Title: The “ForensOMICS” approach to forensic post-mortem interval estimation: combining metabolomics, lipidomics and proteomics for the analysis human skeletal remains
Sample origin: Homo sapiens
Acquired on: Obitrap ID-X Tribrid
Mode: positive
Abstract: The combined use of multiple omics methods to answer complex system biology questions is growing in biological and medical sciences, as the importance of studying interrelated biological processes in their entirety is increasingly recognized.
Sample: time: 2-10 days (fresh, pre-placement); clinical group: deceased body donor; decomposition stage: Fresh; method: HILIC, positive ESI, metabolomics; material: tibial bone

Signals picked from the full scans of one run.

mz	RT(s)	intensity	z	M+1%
230.1127	369	5.8e4	-	-
392.7482	369	4.7e4	-	-
228.1697	369	4.6e4	-	-
252.0946	370	1.2e5	-	-
384.1873	370	7.3e4	-	-
757.0334	370	4.7e4	-	-
426.2340	370	4.6e4	-	-
211.1070	370	4.6e4	-	-
428.7973	370	4.1e4	-	-
437.2349	370	5.4e4	-	-
256.1283	371	2.0e5	1	15
148.1075	371	4.4e4	-	-
138.0657	371	4.1e4	-	-
278.1102	372	1.8e5	-	-
196.0686	372	1.0e5	-	-
290.1158	372	5.0e4	-	-
149.1279	372	1.9e5	-	-
538.6781	372	4.2e4	-	-
519.0408	373	5.0e4	-	-
709.4434	373	3.0e5	2	80
860.6641	373	2.2e5	-	-
879.6095	373	2.1e5	2	73
712.5057	373	1.9e5	-	-
511.3257	373	1.8e5	-	-
607.0932	373	1.8e5	-	-
821.5675	373	1.6e5	-	-
293.1210	373	1.5e5	-	-
636.7782	373	1.3e5	-	-
489.3133	373	1.3e5	-	-
640.4023	373	1.3e5	-	-
902.1243	373	1.3e5	-	-
597.7493	373	1.2e5	-	-
254.1126	373	1.2e5	-	-
524.7071	373	1.2e5	-	-
732.4592	373	1.1e5	-	-
483.8771	373	1.1e5	-	-
666.4205	373	9.9e4	-	-
655.0777	373	9.0e4	-	-
612.7585	373	8.8e4	-	-
908.0617	373	8.5e4	-	-
539.7169	373	8.2e4	-	-
600.3810	373	7.1e4	-	-
466.4088	373	7.1e4	-	-
580.9294	373	6.1e4	-	-
327.3805	373	5.6e4	-	-
550.9188	373	5.3e4	-	-
605.8168	373	4.9e4	-	-
657.5312	373	4.9e4	-	-
745.5844	373	4.9e4	-	-
741.4646	373	4.9e4	-	-
569.0673	373	4.6e4	-	-
295.2259	373	4.3e4	-	-
584.4714	373	4.3e4	-	-
527.4333	373	4.3e4	-	-
892.5385	373	4.3e4	-	-
370.7354	373	4.2e4	-	-
828.5139	373	4.1e4	-	-
330.1649	375	4.1e4	-	-
271.1391	375	9.4e4	-	-
636.4441	375	6.6e4	-	-
837.0884	375	4.3e4	-	-
258.1440	376	1.0e5	-	-
968.1629	376	4.2e4	-	-
511.8277	376	7.7e4	-	-
187.1547	376	5.2e4	-	-
651.4828	376	5.1e4	-	-
173.4608	377	1.9e5	-	-
155.0534	377	1.8e5	-	-
651.1194	377	4.8e4	-	-
414.3206	377	4.4e4	-	-
583.7426	377	4.2e4	-	-
627.1000	377	4.1e4	-	-
710.4465	379	1.2e5	-	-
508.9931	379	1.1e5	-	-
524.0026	379	5.1e4	-	-
656.4508	379	4.8e4	-	-
644.4570	379	4.1e4	-	-
753.4694	380	3.2e5	2	69
522.9997	380	3.1e5	3	72
775.4824	380	3.1e5	2	73
599.3781	380	3.0e5	-	-
665.9191	380	2.8e5	-	-
552.3503	380	2.8e5	-	-
493.6492	380	2.6e5	3	74
797.4954	380	2.6e5	1	34
643.9060	380	2.6e5	-	-
581.7009	380	2.5e5	-	-
283.1742	380	2.5e5	-	-
239.1481	380	2.5e5	-	-
567.3600	380	2.4e5	-	-
596.3762	380	2.4e5	-	-
731.9582	380	2.2e5	-	-
327.2004	380	2.2e5	-	-
555.3519	380	2.2e5	-	-
553.0190	380	1.9e5	-	-
478.9738	380	1.9e5	3	105
423.2744	380	1.5e5	-	-
721.5049	380	1.5e5	-	-
611.3862	380	1.4e5	-	-
401.2614	380	1.4e5	-	-
